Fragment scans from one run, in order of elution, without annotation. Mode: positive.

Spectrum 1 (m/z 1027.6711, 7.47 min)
strong (>30%): 547.355 546.352
medium (5-30%): 548.361 525.375 524.370 104.115
weak (<5%): 184.070

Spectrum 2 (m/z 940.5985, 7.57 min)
strong (>30%): 525.371 524.367
medium (5-30%): 722.281 547.348 546.354 526.381 490.318 488.506 471.259 469.348 462.196 341.308 227.184 207.179

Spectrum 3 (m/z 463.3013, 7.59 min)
strong (>30%): 463.299
medium (5-30%): 461.201 441.285 348.105 342.200 338.265 312.327 294.312 271.253 243.122 187.154 184.155 157.103 105.044

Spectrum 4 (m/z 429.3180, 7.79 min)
strong (>30%): 429.318 165.094
medium (5-30%): 163.080
weak (<5%): 414.345 329.999 324.329 221.117 180.051 169.032 166.103 137.100 135.090 119.095 85.931

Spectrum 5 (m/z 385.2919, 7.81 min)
strong (>30%): 385.291 324.326
medium (5-30%): 328.100 325.327 203.987 115.082 109.109
weak (<5%): 348.295 327.195 247.030 246.827 190.047 123.083 85.106

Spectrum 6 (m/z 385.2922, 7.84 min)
strong (>30%): 385.293 324.327
medium (5-30%): 341.199 325.330 297.778 281.307 153.058 147.119 111.136
weak (<5%): 322.970 310.073 267.228 261.733 115.082

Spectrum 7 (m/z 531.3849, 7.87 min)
strong (>30%): 531.385
medium (5-30%): 461.133 381.196 326.997 301.249 273.129 193.054 149.095 143.024 142.043 140.922 140.069 135.036 90.014

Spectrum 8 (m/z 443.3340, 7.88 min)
strong (>30%): 443.332
medium (5-30%): 405.298 385.169 379.425 313.271 297.253 274.224 171.047 170.108 166.067 165.093 163.114 136.077 130.904

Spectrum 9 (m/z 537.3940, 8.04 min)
strong (>30%): 537.395
medium (5-30%): 424.151 309.671 262.180 253.141 191.957 184.075 181.021 179.159 161.024 132.107 104.119 99.060 91.014

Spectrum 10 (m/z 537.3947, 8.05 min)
strong (>30%): 537.394
medium (5-30%): 535.294 495.518 462.292 457.348 286.146 281.135 241.155 211.219 203.182 184.079 155.064 125.027 95.092

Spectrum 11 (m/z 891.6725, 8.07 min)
strong (>30%): 538.397 537.394
medium (5-30%): 539.395 537.514 377.269
weak (<5%): 537.115 401.269 376.325 156.959

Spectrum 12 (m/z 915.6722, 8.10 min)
strong (>30%): 538.399 537.392
medium (5-30%): 539.392 402.263 401.267 398.233
weak (<5%): 560.325 537.261 348.921

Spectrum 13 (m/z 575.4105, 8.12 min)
strong (>30%): 575.411
medium (5-30%): 379.278 377.298 309.146 288.214 277.218 249.190 223.018 221.001 217.212 192.028 142.978 101.047 89.068

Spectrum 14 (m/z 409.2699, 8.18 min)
strong (>30%): 113.007
medium (5-30%): 312.264 265.178 241.083 233.195 212.164 170.035 169.030 165.164 145.031 123.127 98.994 95.094 94.999

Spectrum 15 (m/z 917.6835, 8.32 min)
strong (>30%): 537.391
medium (5-30%): 727.173 589.357 539.390 538.396 537.500 511.314 403.843 403.281 362.957 357.141 347.196 230.154 196.893

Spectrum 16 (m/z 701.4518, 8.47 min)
strong (>30%): 373.212
medium (5-30%): 374.215 184.077
weak (<5%): 375.218

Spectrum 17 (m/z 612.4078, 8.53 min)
strong (>30%): 612.405 157.107
medium (5-30%): 610.295 575.235 505.336 369.298 362.215 333.251 297.133 282.282 223.063 215.150 175.135 133.087

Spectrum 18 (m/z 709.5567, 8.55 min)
strong (>30%): 379.282 353.266
medium (5-30%): 381.289 380.286 354.268 351.247 349.206

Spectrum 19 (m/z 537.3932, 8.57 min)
strong (>30%): 537.394
weak (<5%): 535.309 488.132 380.141 369.204 364.223 324.120 280.118 210.087 209.117 197.230 184.079 133.094 88.938

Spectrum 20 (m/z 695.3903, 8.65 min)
strong (>30%): 695.391
medium (5-30%): 419.125 415.308 413.268 411.212 343.223 339.161 338.168 337.217 335.151 239.090 220.104 170.998 169.013

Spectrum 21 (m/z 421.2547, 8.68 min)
strong (>30%): 171.141
medium (5-30%): 421.254 403.312 375.324 365.188 176.091 173.160 172.145 153.063 140.960 140.069 113.004 110.045 100.874

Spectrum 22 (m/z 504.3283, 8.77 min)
strong (>30%): 504.326 392.208
medium (5-30%): 330.291 320.869 291.232 277.973 236.130 214.076 208.137 193.051 181.126 173.068 132.116 94.065

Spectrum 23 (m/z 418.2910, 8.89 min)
strong (>30%): 418.291 306.168
medium (5-30%): 363.229 322.087 321.140 307.174 287.238 235.041 201.061 190.137 184.892 145.113 137.139 129.093

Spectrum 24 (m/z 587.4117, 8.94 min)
strong (>30%): 587.414
medium (5-30%): 530.346 422.254 421.283 421.255 418.221 298.163 280.155 262.148 253.119 236.143 200.145 153.065 123.088

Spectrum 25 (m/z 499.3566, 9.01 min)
strong (>30%): 499.356 335.215 184.073
medium (5-30%): 497.261 357.186 316.667 285.712 255.833 234.111 225.134 214.082 213.121 173.060 163.109

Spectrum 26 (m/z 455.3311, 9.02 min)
strong (>30%): 455.332
medium (5-30%): 411.283 363.787 354.992 341.305 315.157 313.974 311.187 260.066 204.186 184.893 169.028 113.003 95.094

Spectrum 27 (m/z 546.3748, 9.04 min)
strong (>30%): 546.372
medium (5-30%): 543.381 489.309 434.252 406.046 378.221 327.997 312.334 276.156 258.149 200.104 197.087 178.167 87.048

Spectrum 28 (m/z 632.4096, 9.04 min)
strong (>30%): 632.410
medium (5-30%): 630.408 629.403 573.495 572.387 520.277 503.727 463.221 461.266 460.261 423.199 388.029 301.216 253.140

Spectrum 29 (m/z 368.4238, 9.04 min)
strong (>30%): 368.423 324.319
medium (5-30%): 366.198 325.326 323.194 257.926 205.189 183.188 138.151 135.119 121.108 117.052 98.990 86.106

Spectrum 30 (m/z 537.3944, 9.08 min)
strong (>30%): 537.393
medium (5-30%): 118.091 95.092
weak (<5%): 535.332 436.176 423.195 391.138 346.997 327.009 284.299 283.298 256.259 147.023 73.948

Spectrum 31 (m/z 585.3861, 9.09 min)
strong (>30%): 585.390 422.256 421.255
medium (5-30%): 437.298 415.374 397.366 389.261 386.232 335.189 318.192 317.186 281.137 229.088 173.027

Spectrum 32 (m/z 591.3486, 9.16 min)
strong (>30%): 591.347 322.165 281.139 263.126 235.137
medium (5-30%): 531.438 531.336 447.271 419.202 400.251 299.182 286.152 269.152 217.125

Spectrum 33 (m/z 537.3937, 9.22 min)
strong (>30%): 537.392 535.270
medium (5-30%): 525.349 507.272 391.775 335.230 311.292 282.277 262.106 232.252 194.058 193.101 193.047 164.034

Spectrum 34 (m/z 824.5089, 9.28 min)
strong (>30%): 824.508 520.266 503.254 502.254 148.009
medium (5-30%): 699.561 699.490 538.277 522.391 521.278 520.138 463.286 395.253 381.298

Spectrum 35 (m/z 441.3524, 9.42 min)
strong (>30%): 441.354
medium (5-30%): 439.317 385.190 330.176 328.202 313.016 300.997 298.306 251.228 167.033 164.161 158.066 153.068 109.109

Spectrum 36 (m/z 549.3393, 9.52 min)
strong (>30%): 549.336 489.311 265.068 183.067 167.077
medium (5-30%): 501.465 491.356 437.215 377.194 225.075 201.079 184.075 179.125 89.072

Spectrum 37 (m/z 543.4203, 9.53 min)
strong (>30%): 543.423
medium (5-30%): 483.382 482.379 370.265 258.135 216.085 189.095 185.083 183.067 165.060 161.062 151.080 150.071 139.080

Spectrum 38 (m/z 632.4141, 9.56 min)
strong (>30%): 632.414
medium (5-30%): 630.400 572.391 520.320 520.285 516.330 477.318 460.273 308.151 293.174 278.139 266.140 251.089 203.136

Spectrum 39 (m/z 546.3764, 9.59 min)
strong (>30%): 546.378
medium (5-30%): 544.428 544.360 543.425 518.260 437.206 435.247 434.253 432.234 227.098 201.076 185.082 183.069 137.067

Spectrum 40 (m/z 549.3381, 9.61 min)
strong (>30%): 549.340 547.379 546.373 489.316 434.246 183.069
medium (5-30%): 546.437 439.229 437.218 266.154 189.017 184.071 165.059 137.065

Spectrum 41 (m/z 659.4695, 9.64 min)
strong (>30%): 659.467
medium (5-30%): 600.402 542.359 520.203 390.317 368.215 336.228 215.125 209.118 203.136 201.116 161.097 118.091 101.105

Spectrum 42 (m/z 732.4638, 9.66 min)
strong (>30%): 732.463 184.077
medium (5-30%): 672.444 566.382 459.917 403.308 399.985 314.216 307.173 306.167 260.165 259.166 249.108 208.934

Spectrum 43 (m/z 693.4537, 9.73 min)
strong (>30%): 693.453
medium (5-30%): 691.507 691.443 593.408 518.346 505.348 437.217 368.321 367.316 227.132 211.092
weak (<5%): 330.255 322.034 184.077

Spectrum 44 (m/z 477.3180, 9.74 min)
strong (>30%): 477.320 365.190 153.060
medium (5-30%): 475.378 366.208 341.299 253.074 227.098 225.188 214.257 205.155 197.015 171.012 137.067

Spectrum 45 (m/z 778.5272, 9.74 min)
strong (>30%): 480.276 462.264 337.257 126.027
medium (5-30%): 498.288 481.284 464.268 463.266 356.262 355.261 310.267 184.076 161.144 127.028

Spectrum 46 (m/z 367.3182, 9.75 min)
strong (>30%): 347.293 334.310 327.070 324.324 322.131 306.102 249.222 218.867 183.191 183.129 160.089 137.091 135.117 109.071

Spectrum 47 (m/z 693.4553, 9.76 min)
strong (>30%): 693.455
medium (5-30%): 690.414 631.411 538.460 533.297 476.260 430.177 345.212 229.161 201.088 194.973 190.909 184.080 124.082

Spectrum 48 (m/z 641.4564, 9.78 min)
strong (>30%): 641.448 639.443 478.322 477.319 280.154 278.140 234.149 216.142
medium (5-30%): 474.283 472.267 410.292 302.209 298.165 262.145

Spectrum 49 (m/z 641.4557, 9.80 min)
strong (>30%): 529.317 478.316 477.316 298.167 280.156 278.138 262.145 234.154 216.140
medium (5-30%): 639.431 586.405 360.150 296.157 189.127

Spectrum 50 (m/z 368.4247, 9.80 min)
strong (>30%): 368.423
medium (5-30%): 366.408 324.324 317.789 286.922 264.260 237.167 223.101 189.185 163.116 133.094 127.035 113.137 86.066

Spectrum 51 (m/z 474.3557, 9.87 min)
strong (>30%): 474.355 362.231
medium (5-30%): 363.235 362.293 153.059
weak (<5%): 472.334 471.336 270.253 250.113 205.090 193.193 185.047 169.091 136.122

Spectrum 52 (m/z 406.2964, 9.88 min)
strong (>30%): 182.049
medium (5-30%): 329.097 295.174 294.164 287.735 248.165 172.115 167.147 164.043 156.981 155.069 154.053 136.043 108.056

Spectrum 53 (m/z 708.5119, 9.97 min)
strong (>30%): 664.461 663.453 608.391 607.389 552.336 551.326
medium (5-30%): 553.339 497.270 496.273 495.265 440.213 413.267 207.134 184.077

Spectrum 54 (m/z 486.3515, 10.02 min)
strong (>30%): 486.349
medium (5-30%): 484.355 483.364 376.246 374.231 352.146 347.101 303.069 262.106 239.837 185.024 184.886 170.063 165.087

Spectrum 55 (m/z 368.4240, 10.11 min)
strong (>30%): 368.424 324.327
medium (5-30%): 349.322 325.365 308.905 198.985 197.077 193.201 187.957 183.190 152.140 113.102 93.865 83.016

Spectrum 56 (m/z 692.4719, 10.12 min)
strong (>30%): 692.465 690.514 689.513 632.445
medium (5-30%): 639.996 632.525 610.456 610.208 608.388 580.354 498.339 245.197 228.086 198.139

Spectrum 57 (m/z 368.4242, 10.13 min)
strong (>30%): 368.424 324.327
medium (5-30%): 350.347 350.320 330.183 325.329 325.304 260.147 222.156 218.853 185.139 183.102 156.180 123.129

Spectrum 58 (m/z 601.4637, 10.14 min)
strong (>30%): 601.466
medium (5-30%): 499.299 463.378 435.301 433.358 347.301 284.967 283.124 266.177 205.110 203.071 160.968 153.140 123.045

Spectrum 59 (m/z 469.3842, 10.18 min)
strong (>30%): 469.384
medium (5-30%): 360.190 355.883 351.189 345.176 294.145 221.184 214.935 205.126 184.889 137.137 133.011 109.104 107.056

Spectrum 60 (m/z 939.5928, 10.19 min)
strong (>30%): 939.596
medium (5-30%): 732.411 693.363 637.294 528.308 472.241 278.186
weak (<5%): 937.571 731.423 639.433 639.308 618.552 581.231 275.169

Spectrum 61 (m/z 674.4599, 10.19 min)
strong (>30%): 674.458 672.444 618.394 562.323 520.306 495.259 489.361 351.934 239.092 238.948 237.076 202.173 195.100 185.119

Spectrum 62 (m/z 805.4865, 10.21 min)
strong (>30%): 528.302 527.297 472.243 471.238 415.174
medium (5-30%): 677.352 620.295 619.284 581.245 564.225 563.224 416.181 267.122 131.038

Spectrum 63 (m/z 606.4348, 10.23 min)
strong (>30%): 322.165 276.159
medium (5-30%): 606.431 546.416 435.294 434.288 388.285 323.167 305.158 304.153 277.162 258.148 189.128 176.110

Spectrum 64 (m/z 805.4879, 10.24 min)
strong (>30%): 675.349 563.230 528.306 527.298 472.240 471.238 416.181 415.174
medium (5-30%): 731.409 694.396 676.346 637.302 529.301 163.116

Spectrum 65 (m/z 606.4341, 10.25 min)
strong (>30%): 322.164 304.153 276.160
medium (5-30%): 606.429 603.403 546.411 434.293 324.167 323.168 277.159 235.134 217.126 216.139 192.068

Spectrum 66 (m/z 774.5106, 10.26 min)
strong (>30%): 774.512
medium (5-30%): 772.502 718.497 715.493 714.491 712.472 406.215 378.185 350.158 335.172 334.162 288.162 193.095 110.080

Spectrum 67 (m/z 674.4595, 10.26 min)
strong (>30%): 674.459 391.278 335.218 294.134
medium (5-30%): 631.406 466.472 422.252 421.251 391.325 248.124 239.093 195.064 149.066 117.100

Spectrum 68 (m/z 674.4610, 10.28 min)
strong (>30%): 674.460 421.257 391.282 335.218
medium (5-30%): 502.305 477.321 398.397 380.964 350.194 294.135 263.169 230.112 117.098 87.052

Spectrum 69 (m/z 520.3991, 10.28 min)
strong (>30%): 520.398 278.138 250.145
medium (5-30%): 409.268 408.269 362.264 279.145 251.149 232.132 209.121 191.111 190.124 188.107 149.099

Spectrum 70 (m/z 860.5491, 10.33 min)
strong (>30%): 860.546
medium (5-30%): 858.703 858.559 858.516 782.946 688.493 675.663 476.751 463.802 379.201 378.184 365.132 200.105 85.954

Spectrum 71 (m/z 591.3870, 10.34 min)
strong (>30%): 591.387
medium (5-30%): 589.507 588.557 532.373 531.367 480.259 479.258 474.309 335.217 327.334 310.309 309.324 307.111 211.062

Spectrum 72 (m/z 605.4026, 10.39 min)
strong (>30%): 605.401 603.407
medium (5-30%): 602.439 560.975 545.457 545.384 493.275 433.249 232.131 225.082 219.144 219.114 163.002 161.067

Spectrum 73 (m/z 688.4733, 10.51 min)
strong (>30%): 688.473 686.450 685.432
medium (5-30%): 629.445 628.444 627.442 610.467 572.396 514.325 412.276 336.217 309.132 308.147 255.166

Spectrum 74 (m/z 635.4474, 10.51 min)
strong (>30%): 635.446 633.431 521.315
medium (5-30%): 631.406 524.319 523.332 522.310 512.573 479.106 469.185 349.021 309.174 302.828 269.296

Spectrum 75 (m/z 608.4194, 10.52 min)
strong (>30%): 608.421 606.401 493.269 239.066 223.069
medium (5-30%): 605.273 536.791 495.294 365.165 295.177 264.189 173.100 130.039 87.055

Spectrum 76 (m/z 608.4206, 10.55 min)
strong (>30%): 608.421 606.427 606.400 605.398 239.058
medium (5-30%): 561.072 547.398 544.713 458.392 338.224 306.136 287.181 225.074 221.042

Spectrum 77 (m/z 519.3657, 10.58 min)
strong (>30%): 519.368
medium (5-30%): 517.469 517.361 473.278 459.805 412.314 409.264 408.249 407.240 241.134 225.194 195.112 190.910 157.128

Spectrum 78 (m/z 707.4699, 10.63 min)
strong (>30%): 707.468 705.457 607.403
medium (5-30%): 704.516 664.474 592.328 521.378 449.018 339.971 334.121 235.212 207.142 158.969 87.055

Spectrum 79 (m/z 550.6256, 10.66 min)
strong (>30%): 550.630
medium (5-30%): 495.331 481.249 471.129 357.246 357.198 348.297 295.084 282.164 223.134 196.862 162.057 142.946 125.138

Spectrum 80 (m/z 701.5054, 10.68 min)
strong (>30%): 701.504
medium (5-30%): 699.962 699.398 698.551 547.576 505.313 465.498 357.145 299.114 264.186 177.127 136.031 126.930 91.082

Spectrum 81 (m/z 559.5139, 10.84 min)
strong (>30%): 559.513
medium (5-30%): 272.937
weak (<5%): 557.440 557.409 557.291 518.334 510.844 357.192 265.061 206.895 190.817 150.989 132.990 79.065

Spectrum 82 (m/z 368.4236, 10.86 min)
strong (>30%): 368.428
medium (5-30%): 356.019 349.322 325.330 324.326 255.165 201.208 184.197 184.171 183.191 140.962 133.089 128.148 107.085

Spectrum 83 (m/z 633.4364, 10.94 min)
strong (>30%): 633.431
medium (5-30%): 631.484 631.394 521.397 521.303 517.482 409.189 370.193 339.158 253.106 239.057 235.099 233.964 197.015

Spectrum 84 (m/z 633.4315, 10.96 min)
strong (>30%): 633.433
medium (5-30%): 631.397 631.350 522.312 521.325 503.321 482.850 414.267 409.197 388.739 324.314 254.283 175.143 156.142

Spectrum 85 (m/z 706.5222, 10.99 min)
strong (>30%): 706.524 594.400
medium (5-30%): 703.511 702.515 541.481 530.427 501.331 482.272 418.259 379.042 371.164 303.012 184.887 162.997

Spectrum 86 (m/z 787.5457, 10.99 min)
strong (>30%): 787.545
medium (5-30%): 785.547 785.501 728.534 727.532 706.554 593.409 566.422 394.313 251.184 216.930 184.077 157.128 115.085

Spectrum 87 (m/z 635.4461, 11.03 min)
strong (>30%): 635.447 633.429
medium (5-30%): 524.333 523.321 521.310
weak (<5%): 633.340 579.377 525.326 522.313 465.239 301.176 282.316 264.204 243.078

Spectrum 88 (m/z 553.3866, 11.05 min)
strong (>30%): 553.383 314.182 313.180
medium (5-30%): 551.632 551.357 550.625 387.164 315.175 313.245 284.013 263.198 233.082 189.023 156.968

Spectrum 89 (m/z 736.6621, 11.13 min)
strong (>30%): 736.659 734.662 733.647 239.145 193.130
medium (5-30%): 734.150 673.609 623.504 569.516 464.419 452.392 299.172 257.161 227.002

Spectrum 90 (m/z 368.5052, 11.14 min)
strong (>30%): 350.403 325.404 324.399 191.124 107.123
medium (5-30%): 327.300 326.700 313.328 296.682 262.312 256.125 251.208 182.933 147.036

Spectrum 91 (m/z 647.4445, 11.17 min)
strong (>30%): 647.447
medium (5-30%): 645.498 644.502 587.554 575.398 535.342 498.708 490.344 481.264 434.291 352.185 350.166 304.150 294.135

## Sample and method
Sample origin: Mus musculus
Mass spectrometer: maXis
Preparation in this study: Frozen duodenum extracted with methanol-water (7:3); reverse-phase C18 LC-MS on a Bruker maXis impact HD, electrospray positive mode.
Extract: methanol-water (7:3)
Material: duodenum tissue
Genotype: germ free
Method: C18 reverse phase, ESI positive, maXis impact HD
Project: GF vs. SPF Mouse Duodenum
